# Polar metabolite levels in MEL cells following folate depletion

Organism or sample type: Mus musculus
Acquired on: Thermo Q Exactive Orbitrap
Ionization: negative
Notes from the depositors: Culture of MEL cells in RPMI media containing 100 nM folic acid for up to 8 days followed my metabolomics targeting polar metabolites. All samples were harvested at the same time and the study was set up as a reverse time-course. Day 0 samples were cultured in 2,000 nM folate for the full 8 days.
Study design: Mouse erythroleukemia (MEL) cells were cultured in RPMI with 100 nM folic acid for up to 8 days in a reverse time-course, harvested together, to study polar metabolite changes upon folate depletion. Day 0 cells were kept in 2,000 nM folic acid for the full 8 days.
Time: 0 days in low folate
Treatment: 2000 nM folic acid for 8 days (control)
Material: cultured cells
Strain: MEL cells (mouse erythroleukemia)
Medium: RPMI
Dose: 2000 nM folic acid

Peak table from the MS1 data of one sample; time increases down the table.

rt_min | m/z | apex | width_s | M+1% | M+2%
9.01 | 108.938 | 1.4e5 | 16 | - | -
9.01 | 96.938 | 1.2e5 | 27 | - | -
9.01 | 164.837 | 1.2e5 | 9 | - | -
9.01 | 190.008 | 1.1e5 | 20 | - | -
9.01 | 228.879 | 1.1e5 | 18 | - | -
9.01 | 96.944 | 9.2e4 | 29 | - | -
9.04 | 274.982 | 4.9e5 | 14 | - | -
9.04 | 382.552 | 4.7e5 | 18 | - | -
9.04 | 134.865 | 4.1e5 | 57 | - | -
9.04 | 378.087 | 2.1e5 | 11 | - | -
9.04 | 448.124 | 1.9e5 | 11 | - | -
9.04 | 100.004 | 1.7e5 | 18 | - | -
9.04 | 237.125 | 1.7e5 | 18 | - | -
9.04 | 276.979 | 1.5e5 | 14 | - | -
9.04 | 166.015 | 1.3e5 | 14 | - | -
9.04 | 106.023 | 6.3e4 | 9 | - | -
9.08 | 199.806 | 4.7e5 | 16 | - | -
9.08 | 254.016 | 4.1e5 | 16 | - | -
9.08 | 353.091 | 2.1e5 | 11 | - | -
9.08 | 325.186 | 2.1e5 | 18 | 26 | -
9.08 | 357.069 | 2.0e5 | 11 | - | -
9.08 | 226.049 | 1.9e5 | 11 | - | -
9.08 | 243.028 | 1.5e5 | 11 | - | -
9.08 | 98.949 | 1.4e5 | 14 | - | -
9.08 | 74.962 | 1.4e5 | 14 | - | -
9.08 | 136.892 | 1.2e5 | 16 | - | -
9.08 | 292.032 | 1.2e5 | 11 | - | -
9.08 | 254.698 | 1.2e5 | 9 | - | -
9.08 | 157.087 | 9.6e4 | 16 | - | -
9.08 | 253.218 | 9.2e4 | 18 | - | -
9.08 | 136.041 | 8.8e4 | 16 | - | -
9.08 | 118.952 | 8.6e4 | 14 | - | -
9.12 | 131.035 | 3.9e5 | 39 | - | -
9.12 | 694.134 | 3.3e5 | 16 | 25 | -
9.12 | 92.048 | 2.8e5 | 11 | - | -
9.12 | 337.042 | 2.3e5 | 16 | - | -
9.12 | 380.048 | 1.9e5 | 16 | - | -
9.12 | 135.971 | 1.7e5 | 23 | - | -
9.12 | 365.055 | 1.2e5 | 9 | - | -
9.12 | 346.562 | 1.2e5 | 14 | - | -
